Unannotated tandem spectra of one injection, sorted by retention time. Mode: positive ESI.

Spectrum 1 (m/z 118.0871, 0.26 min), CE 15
101.4413: 96 / 114.1766: 60 / 118.0872: 100

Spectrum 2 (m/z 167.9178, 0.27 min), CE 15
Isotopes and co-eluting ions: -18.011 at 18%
106.8254: 95 / 112.9571: 100

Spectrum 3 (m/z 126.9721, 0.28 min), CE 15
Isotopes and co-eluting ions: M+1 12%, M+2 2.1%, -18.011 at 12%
126.0526: 100

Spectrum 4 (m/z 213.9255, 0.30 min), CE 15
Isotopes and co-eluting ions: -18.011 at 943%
116.9296: 44 / 129.1581: 82 / 132.9022: 100 / 132.9081: 49 / 149.9107: 65 / 158.1392: 65 / 164.1362: 68 / 164.9613: 74 / 165.1418: 47 / 167.2034: 53 / 176.8891: 76 / 186.1239: 85 / 211.0187: 71

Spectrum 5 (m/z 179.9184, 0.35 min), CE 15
111.0100: 87 / 120.9497: 65 / 169.4416: 100

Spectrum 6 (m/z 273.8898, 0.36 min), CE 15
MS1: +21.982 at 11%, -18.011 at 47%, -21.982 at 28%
129.9824: 17 / 132.9032: 19 / 133.9005: 26 / 144.9310: 21 / 149.9079: 100 / 160.9103: 17 / 162.8741: 25 / 167.9198: 33 / 167.9315: 26 / 167.9438: 24 / 180.8831: 36 / 184.8690: 40 / 186.9220: 20 / 193.8723: 22 / 194.8722: 83 / 196.8207: 38 / 209.8716: 35 / 213.8764: 22

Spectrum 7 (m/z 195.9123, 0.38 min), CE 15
104.9469: 54 / 113.9607: 51 / 116.9302: 39 / 117.9330: 64 / 118.9182: 73 / 118.9272: 34 / 130.0145: 45 / 135.9298: 32 / 138.0671: 55 / 138.9499: 84 / 142.0827: 84 / 150.1596: 36 / 170.1812: 50 / 170.8226: 59 / 181.1376: 55 / 184.2045: 43 / 185.8338: 100 / 189.0075: 80

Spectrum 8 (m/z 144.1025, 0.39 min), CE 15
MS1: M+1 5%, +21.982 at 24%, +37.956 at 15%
129.8007: 88 / 141.6496: 90 / 144.1005: 100

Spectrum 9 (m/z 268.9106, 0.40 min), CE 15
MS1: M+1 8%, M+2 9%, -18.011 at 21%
128.8947: 82 / 136.0611: 45 / 156.8584: 48 / 162.0135: 43 / 167.8725: 41 / 168.9233: 100 / 172.8904: 45 / 182.9390: 82 / 184.1358: 59 / 190.8719: 34 / 198.9328: 38 / 208.8991: 61 / 209.9377: 45 / 210.8822: 80 / 212.8768: 52 / 218.8585: 45 / 228.8915: 43 / 248.8315: 57

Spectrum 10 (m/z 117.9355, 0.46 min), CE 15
118.0906: 100

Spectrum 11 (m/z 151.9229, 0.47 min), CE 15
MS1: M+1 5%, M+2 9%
136.0503: 100

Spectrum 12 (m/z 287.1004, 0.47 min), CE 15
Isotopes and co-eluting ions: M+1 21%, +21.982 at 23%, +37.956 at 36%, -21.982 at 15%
110.9753: 6 / 117.0990: 6 / 128.9905: 6 / 129.9043: 10 / 147.9052: 6 / 184.9071: 8 / 190.9772: 14 / 207.9733: 7 / 209.8729: 100 / 210.8729: 25 / 211.8704: 8 / 211.8769: 7 / 225.8858: 12 / 227.8848: 31 / 229.9043: 10 / 252.9453: 7 / 261.7345: 6 / 269.9118: 8

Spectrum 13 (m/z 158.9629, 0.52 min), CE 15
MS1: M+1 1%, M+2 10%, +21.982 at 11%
116.0489: 82 / 126.9630: 100 / 142.8717: 91

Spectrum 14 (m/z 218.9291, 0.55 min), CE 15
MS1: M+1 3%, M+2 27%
110.9592: 60 / 116.9322: 31 / 116.9532: 44 / 118.0437: 29 / 118.9154: 16 / 118.9198: 100 / 119.9638: 42 / 158.9290: 50 / 160.9940: 31 / 165.0747: 29 / 168.9376: 44 / 179.9921: 56 / 205.0930: 29

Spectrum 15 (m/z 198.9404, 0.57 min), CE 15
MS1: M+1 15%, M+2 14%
108.9640: 100 / 109.9644: 28 / 110.9615: 27 / 112.9206: 38 / 114.9575: 22 / 116.9883: 22 / 118.1228: 20 / 124.9382: 23 / 136.9308: 36 / 138.9560: 36 / 140.9160: 88 / 142.9527: 23 / 152.9269: 42 / 154.9491: 33 / 158.9263: 36 / 164.9880: 20 / 174.9354: 33 / 185.9089: 20

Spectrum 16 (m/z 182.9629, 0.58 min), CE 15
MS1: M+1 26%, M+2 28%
100.9821: 54 / 101.0212: 75 / 103.0456: 77 / 107.0617: 82 / 112.9235: 100 / 114.9519: 96 / 120.1242: 89 / 128.9739: 54 / 131.0521: 89 / 154.0503: 57 / 154.9725: 75 / 161.9788: 54 / 165.0204: 64

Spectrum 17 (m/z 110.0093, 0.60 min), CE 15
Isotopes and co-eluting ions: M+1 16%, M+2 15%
110.0700: 100

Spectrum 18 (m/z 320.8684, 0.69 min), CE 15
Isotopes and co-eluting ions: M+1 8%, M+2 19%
121.9169: 39 / 126.0560: 31 / 142.9502: 44 / 160.0967: 48 / 160.8789: 46 / 164.9260: 100 / 164.9747: 31 / 166.9456: 69 / 180.9038: 71 / 182.8915: 29 / 186.9150: 30 / 191.0380: 29 / 196.8789: 21 / 204.8804: 33 / 207.0878: 33 / 220.8596: 30 / 275.1033: 33 / 287.0516: 39

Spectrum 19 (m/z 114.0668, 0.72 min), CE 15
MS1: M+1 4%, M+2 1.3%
101.9915: 22 / 102.7197: 20 / 114.0662: 100

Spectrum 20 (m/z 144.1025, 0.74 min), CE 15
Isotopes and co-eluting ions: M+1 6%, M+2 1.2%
102.0557: 2 / 144.1027: 100

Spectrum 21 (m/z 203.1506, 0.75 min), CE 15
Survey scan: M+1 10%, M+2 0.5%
109.0773: 95 / 111.1458: 89 / 116.0700: 80 / 126.0928: 91 / 130.0531: 100 / 144.1154: 64 / 172.1354: 91

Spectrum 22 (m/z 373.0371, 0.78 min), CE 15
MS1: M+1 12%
113.0246: 8 / 120.0140: 6 / 124.0105: 5 / 140.9846: 6 / 151.0140: 11 / 154.9650: 11 / 155.9700: 7 / 166.9670: 18 / 199.0226: 100 / 200.2016: 13 / 210.9897: 6 / 253.1434: 10 / 301.0522: 8 / 321.2570: 5 / 342.4015: 5 / 360.9559: 14 / 373.0351: 7 / 373.0426: 13

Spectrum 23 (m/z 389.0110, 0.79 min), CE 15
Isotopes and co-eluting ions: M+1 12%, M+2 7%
114.0901: 33 / 119.0634: 45 / 121.0271: 71 / 128.9643: 38 / 132.9610: 62 / 149.0263: 79 / 152.9038: 38 / 170.9413: 36 / 177.0657: 57 / 178.0915: 86 / 222.0945: 100 / 241.2033: 36 / 241.2820: 43 / 258.0666: 36 / 258.0770: 69 / 277.9798: 40 / 282.1393: 50 / 373.0390: 57

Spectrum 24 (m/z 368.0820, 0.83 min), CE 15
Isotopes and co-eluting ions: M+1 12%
110.0722: 100 / 132.0438: 33 / 141.0164: 67 / 144.0823: 25 / 154.0645: 26 / 156.0650: 21 / 156.0765: 36 / 160.0378: 53 / 168.0842: 23 / 170.0606: 27 / 178.0513: 31 / 192.1017: 45 / 196.0947: 22 / 206.0470: 26 / 248.0217: 27 / 288.1573: 20 / 299.0360: 38 / 324.1899: 20

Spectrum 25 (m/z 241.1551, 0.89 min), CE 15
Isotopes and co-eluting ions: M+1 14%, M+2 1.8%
110.0353: 100 / 112.0247: 67 / 113.0223: 36 / 124.0877: 34 / 125.0351: 44 / 125.0718: 58 / 128.0303: 35 / 128.1066: 52 / 136.1110: 32 / 138.0563: 36 / 141.0651: 44 / 144.1040: 48 / 147.0982: 38 / 151.0496: 35 / 157.0611: 36 / 182.9408: 32 / 214.0553: 36 / 241.1539: 71

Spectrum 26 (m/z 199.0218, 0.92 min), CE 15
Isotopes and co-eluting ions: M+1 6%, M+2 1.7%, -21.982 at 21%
107.9751: 35 / 108.0706: 29 / 113.0464: 40 / 121.0771: 46 / 124.0531: 57 / 130.0638: 65 / 131.8796: 37 / 135.0931: 28 / 137.0740: 24 / 140.9859: 26 / 142.8579: 38 / 147.8381: 29 / 155.9686: 29 / 156.0657: 35 / 157.0762: 100 / 164.0910: 27 / 174.0673: 30 / 193.7755: 29

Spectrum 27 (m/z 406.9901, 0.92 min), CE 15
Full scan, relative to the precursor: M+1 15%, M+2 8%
100.9685: 16 / 110.9533: 16 / 114.9484: 100 / 128.9644: 49 / 132.9596: 38 / 140.9648: 20 / 143.0354: 14 / 144.0682: 16 / 150.9477: 22 / 152.9652: 16 / 154.9655: 14 / 156.9551: 21 / 166.9425: 23 / 182.9370: 39 / 182.9421: 17 / 230.9586: 39 / 266.9561: 21 / 312.9520: 15

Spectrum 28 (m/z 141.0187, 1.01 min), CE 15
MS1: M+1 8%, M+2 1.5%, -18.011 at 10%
115.0584: 74 / 125.9660: 65 / 131.6437: 86 / 133.3067: 100

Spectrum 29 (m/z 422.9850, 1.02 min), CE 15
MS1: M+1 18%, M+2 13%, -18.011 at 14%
101.9785: 32 / 114.9457: 76 / 124.9887: 100 / 130.9817: 48 / 132.9594: 52 / 136.9311: 55 / 142.0320: 37 / 156.9582: 40 / 157.9705: 34 / 170.0570: 34 / 200.9693: 33 / 212.9206: 35 / 227.9715: 54 / 230.9793: 36 / 235.9278: 34 / 249.9561: 38 / 260.0067: 44 / 278.9594: 42

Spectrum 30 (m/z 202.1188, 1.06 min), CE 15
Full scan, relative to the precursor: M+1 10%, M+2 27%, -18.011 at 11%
108.0556: 52 / 114.9566: 55 / 127.0899: 45 / 133.0204: 88 / 134.0595: 67 / 134.0798: 67 / 152.9053: 52 / 156.0444: 100 / 156.0784: 91 / 157.0874: 85 / 161.0805: 48 / 164.0671: 91 / 176.0357: 58 / 202.1188: 85

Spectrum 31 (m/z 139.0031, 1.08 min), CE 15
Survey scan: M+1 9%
114.0913: 79 / 116.9713: 100 / 120.0443: 63

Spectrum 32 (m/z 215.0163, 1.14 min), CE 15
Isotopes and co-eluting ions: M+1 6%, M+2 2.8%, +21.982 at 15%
106.0411: 50 / 110.9762: 46 / 112.9735: 43 / 118.9179: 100 / 118.9221: 64 / 119.0488: 68 / 127.0401: 84 / 128.1042: 59 / 136.9305: 43 / 139.0013: 72 / 139.0055: 80 / 139.1008: 84 / 150.9708: 43 / 151.9799: 46 / 153.9925: 46 / 158.9975: 71 / 169.1946: 68 / 203.0287: 46

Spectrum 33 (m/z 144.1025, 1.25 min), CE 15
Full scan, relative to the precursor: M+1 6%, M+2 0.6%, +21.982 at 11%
107.1321: 6 / 113.8687: 4 / 125.0238: 8 / 144.1036: 100

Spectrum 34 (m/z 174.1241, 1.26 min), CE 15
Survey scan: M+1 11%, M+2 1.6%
112.9561: 37 / 124.0089: 44 / 129.0192: 53 / 129.0717: 69 / 130.0650: 60 / 136.9333: 39 / 139.0047: 37 / 144.0800: 53 / 160.0856: 46 / 174.1214: 93 / 174.1264: 100

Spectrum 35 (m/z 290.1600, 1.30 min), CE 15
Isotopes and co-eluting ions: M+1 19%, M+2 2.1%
102.0585: 38 / 103.0532: 45 / 107.0488: 49 / 115.9672: 36 / 119.0493: 41 / 122.9736: 42 / 134.8914: 54 / 139.0077: 36 / 140.0496: 62 / 182.0502: 41 / 190.8555: 100 / 208.9570: 37 / 211.9565: 38 / 215.8628: 35 / 230.0223: 59 / 246.0384: 63 / 251.8696: 56 / 274.0769: 36

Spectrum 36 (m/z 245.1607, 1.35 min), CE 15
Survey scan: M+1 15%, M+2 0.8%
107.0346: 44 / 107.0529: 53 / 116.0697: 48 / 118.9438: 37 / 122.9095: 43 / 126.1053: 92 / 130.0526: 60 / 134.0698: 37 / 137.0099: 52 / 157.0972: 48 / 158.0793: 100 / 158.1336: 52 / 164.9734: 81 / 186.9722: 43 / 200.0730: 44 / 202.1217: 45 / 203.1480: 67 / 245.1607: 46

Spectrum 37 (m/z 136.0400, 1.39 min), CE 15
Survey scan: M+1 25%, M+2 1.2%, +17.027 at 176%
108.0776: 100 / 120.0402: 61 / 136.0383: 43

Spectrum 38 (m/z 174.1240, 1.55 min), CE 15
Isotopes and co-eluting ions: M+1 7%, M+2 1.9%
104.0508: 21 / 111.0073: 100 / 123.0998: 42 / 130.0625: 22 / 131.0563: 19 / 133.0486: 39 / 146.0609: 25 / 148.1092: 23

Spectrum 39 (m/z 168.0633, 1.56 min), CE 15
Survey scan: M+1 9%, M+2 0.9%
103.0553: 97 / 104.0598: 100 / 121.0855: 42 / 124.0531: 47 / 126.0296: 82 / 128.0476: 55 / 149.0473: 55 / 151.0338: 76 / 152.0315: 66

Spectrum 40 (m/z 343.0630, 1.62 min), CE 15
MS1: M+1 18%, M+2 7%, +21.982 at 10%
129.0661: 55 / 136.9362: 87 / 148.0396: 49 / 152.0536: 45 / 154.0867: 53 / 164.0000: 55 / 164.8743: 66 / 166.0493: 53 / 183.0321: 74 / 185.0138: 55 / 205.0187: 55 / 211.9864: 58 / 230.1577: 60 / 235.0141: 100 / 258.0560: 49 / 267.0507: 57 / 326.0909: 49 / 326.1656: 49

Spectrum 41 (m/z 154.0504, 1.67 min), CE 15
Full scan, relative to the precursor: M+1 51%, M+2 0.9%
108.0451: 13 / 109.0535: 3 / 110.0569: 3 / 110.0634: 7 / 111.0321: 4 / 111.0610: 6 / 113.9649: 7 / 122.0218: 3 / 130.0637: 6 / 131.0686: 7 / 131.9749: 4 / 137.0426: 3 / 139.0048: 6 / 140.0295: 6 / 154.0496: 100

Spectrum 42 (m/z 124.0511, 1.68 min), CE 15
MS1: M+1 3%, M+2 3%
109.0520: 100

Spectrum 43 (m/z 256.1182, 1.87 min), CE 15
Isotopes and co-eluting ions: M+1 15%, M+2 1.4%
101.0371: 38 / 105.0722: 88 / 115.0235: 50 / 130.0501: 71 / 131.0626: 34 / 131.0718: 51 / 133.0758: 37 / 143.0161: 50 / 144.0779: 51 / 148.0777: 46 / 154.0660: 100 / 156.0517: 46 / 158.0576: 36 / 170.0291: 46 / 185.9551: 36 / 194.1044: 40 / 210.1017: 37 / 256.1181: 69

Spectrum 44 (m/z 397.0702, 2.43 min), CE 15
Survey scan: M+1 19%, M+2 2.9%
127.0554: 73 / 139.9741: 35 / 174.0234: 100 / 176.1109: 71 / 176.9637: 46 / 177.9723: 38 / 181.8958: 37 / 208.0415: 49 / 218.0131: 50 / 221.0787: 43 / 223.0587: 41 / 223.0946: 60 / 225.1077: 37 / 237.0974: 71 / 246.1315: 46 / 278.0110: 40 / 283.0953: 45 / 358.0723: 38

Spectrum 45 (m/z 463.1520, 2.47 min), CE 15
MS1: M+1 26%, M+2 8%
214.0323: 100 / 215.0351: 13 / 216.0269: 5 / 256.0791: 11 / 349.1821: 8 / 407.1888: 16 / 463.1524: 8

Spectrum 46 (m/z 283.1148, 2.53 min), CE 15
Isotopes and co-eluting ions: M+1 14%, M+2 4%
115.0537: 12 / 120.0837: 15 / 123.0452: 9 / 125.0036: 9 / 130.0493: 10 / 134.0971: 13 / 135.9666: 10 / 139.0806: 9 / 153.9310: 11 / 159.0415: 10 / 180.0528: 9 / 180.9759: 9 / 200.0717: 11 / 206.2614: 15 / 223.1518: 10 / 224.1797: 15 / 233.9479: 12 / 283.1156: 100

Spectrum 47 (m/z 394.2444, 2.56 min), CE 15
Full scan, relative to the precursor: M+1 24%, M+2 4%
136.0899: 11 / 146.0649: 7 / 161.0704: 8 / 164.0704: 9 / 188.0826: 25 / 214.0611: 15 / 215.0658: 8 / 217.0823: 13 / 221.0801: 11 / 221.0853: 8 / 256.9875: 7 / 259.0830: 100 / 260.0820: 11 / 260.0881: 16 / 268.0981: 7 / 314.1347: 12 / 314.3871: 7 / 315.1377: 8

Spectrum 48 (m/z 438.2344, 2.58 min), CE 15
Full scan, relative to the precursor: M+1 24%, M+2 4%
133.0762: 53 / 137.0622: 96 / 138.9834: 61 / 161.9492: 65 / 171.0141: 49 / 186.9837: 64 / 205.9633: 54 / 228.0065: 42 / 235.0088: 81 / 261.0735: 48 / 261.1141: 97 / 263.0930: 100 / 263.1214: 86 / 265.1061: 47 / 278.9933: 52 / 290.1145: 43 / 294.0829: 46 / 323.2042: 47

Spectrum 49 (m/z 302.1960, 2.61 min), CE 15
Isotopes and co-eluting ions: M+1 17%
129.0717: 58 / 135.0463: 44 / 142.0816: 29 / 144.1063: 38 / 157.0020: 35 / 163.0351: 41 / 166.0872: 29 / 179.8359: 40 / 183.9879: 36 / 184.0076: 31 / 189.1757: 28 / 191.0366: 51 / 211.0854: 29 / 229.2881: 32 / 248.8730: 41 / 257.1592: 29 / 284.2486: 31 / 302.1978: 100

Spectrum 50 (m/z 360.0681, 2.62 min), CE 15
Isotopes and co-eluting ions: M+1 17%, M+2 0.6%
148.0757: 28 / 199.0832: 29 / 199.1238: 43 / 200.0952: 49 / 213.1026: 59 / 214.0983: 29 / 214.1107: 27 / 227.1130: 41 / 227.1184: 35 / 235.1043: 31 / 239.0809: 31 / 241.0959: 50 / 241.1014: 26 / 255.1111: 40 / 271.1104: 33 / 273.1222: 100 / 283.1089: 33 / 301.1156: 33

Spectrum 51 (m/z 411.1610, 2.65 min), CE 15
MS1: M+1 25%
110.0721: 7 / 127.0056: 11 / 153.0219: 54 / 171.0318: 9 / 177.0927: 7 / 213.8857: 9 / 219.0718: 8 / 235.0430: 8 / 235.0904: 13 / 235.0989: 6 / 235.1302: 100 / 235.1839: 7 / 236.1336: 18 / 241.0745: 91 / 250.0739: 8 / 264.0662: 10 / 312.8219: 7 / 332.9985: 8

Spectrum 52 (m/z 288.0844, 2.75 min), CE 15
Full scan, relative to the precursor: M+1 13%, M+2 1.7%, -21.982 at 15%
114.8419: 48 / 117.0718: 99 / 129.9973: 58 / 131.0842: 48 / 135.0813: 100 / 191.2191: 70 / 204.8814: 46 / 218.0812: 52 / 227.0195: 46 / 230.0856: 48 / 238.0677: 66 / 242.1280: 47 / 245.0439: 57 / 250.0394: 46 / 252.9581: 52 / 263.2038: 52 / 284.7272: 49 / 288.0851: 57

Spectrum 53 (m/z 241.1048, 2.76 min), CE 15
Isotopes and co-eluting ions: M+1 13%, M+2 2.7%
105.0720: 35 / 107.0875: 56 / 118.9820: 28 / 127.0555: 100 / 151.0571: 35 / 151.9970: 39 / 152.0627: 40 / 156.8890: 26 / 161.9770: 64 / 162.9158: 30 / 165.0703: 41 / 167.0903: 32 / 168.9830: 38 / 171.0655: 34 / 185.0829: 27 / 197.0243: 84 / 201.0096: 27 / 203.1091: 40

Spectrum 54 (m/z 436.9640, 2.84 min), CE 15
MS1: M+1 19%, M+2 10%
152.9875: 77 / 162.0633: 35 / 165.0222: 49 / 174.0636: 38 / 176.0361: 35 / 180.0131: 41 / 188.0398: 100 / 189.0248: 40 / 199.0953: 48 / 214.7817: 40 / 244.1011: 34 / 263.0833: 38 / 263.1302: 41 / 264.1176: 35 / 266.9846: 37 / 281.1136: 39 / 303.1577: 50 / 422.1635: 37

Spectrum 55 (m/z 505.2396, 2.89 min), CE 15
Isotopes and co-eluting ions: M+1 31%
111.8571: 1 / 126.1069: 1 / 184.8433: 1 / 185.0420: 10 / 186.0425: 2 / 227.1749: 1 / 234.0795: 2 / 283.0808: 1 / 291.0739: 1 / 312.1264: 2 / 315.0445: 1 / 322.0658: 1 / 333.3216: 1 / 351.9982: 1 / 364.4340: 1 / 442.6924: 2 / 476.2057: 1 / 505.2398: 100

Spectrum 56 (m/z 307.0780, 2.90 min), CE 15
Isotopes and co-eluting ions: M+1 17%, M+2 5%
123.0414: 5 / 147.0125: 59 / 147.9838: 98 / 148.9863: 5 / 163.0079: 100 / 173.0232: 5 / 181.0174: 8 / 202.9721: 4 / 206.0049: 4 / 209.8752: 5 / 226.9671: 13

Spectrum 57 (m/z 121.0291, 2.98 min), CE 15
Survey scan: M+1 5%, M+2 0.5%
101.7977: 100

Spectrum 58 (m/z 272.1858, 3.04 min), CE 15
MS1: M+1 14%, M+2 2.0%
102.0575: 56 / 113.9104: 43 / 129.0680: 62 / 135.0432: 44 / 135.0818: 86 / 140.0588: 70 / 183.0703: 100 / 184.0896: 67 / 187.0085: 49 / 201.0037: 59 / 205.0267: 43 / 209.0386: 68 / 214.8645: 51 / 223.0362: 51 / 223.0466: 48 / 230.0809: 70 / 258.1333: 48 / 265.1148: 90

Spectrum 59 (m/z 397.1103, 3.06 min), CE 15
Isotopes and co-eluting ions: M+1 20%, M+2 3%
135.0394: 5 / 158.0991: 5 / 168.0721: 6 / 182.1202: 5 / 185.0532: 10 / 195.0778: 7 / 221.0791: 36 / 221.1211: 5 / 223.0659: 6 / 223.0939: 100 / 224.0584: 9 / 224.0666: 6 / 225.0788: 6 / 237.0390: 6 / 258.9323: 5 / 317.0667: 5 / 367.0443: 9 / 378.1976: 8

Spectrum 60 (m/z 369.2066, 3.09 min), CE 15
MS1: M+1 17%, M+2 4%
105.0700: 6 / 129.8277: 4 / 160.0506: 3 / 162.9124: 3 / 178.2092: 4 / 195.1029: 3 / 199.8215: 3 / 211.0806: 4 / 230.1618: 3 / 248.1677: 3 / 287.0591: 4 / 291.1920: 10 / 297.0628: 3 / 297.2240: 3 / 307.1136: 3 / 352.1375: 3 / 356.4125: 3 / 369.2062: 100

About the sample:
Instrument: Waters SYNAPT G2-S
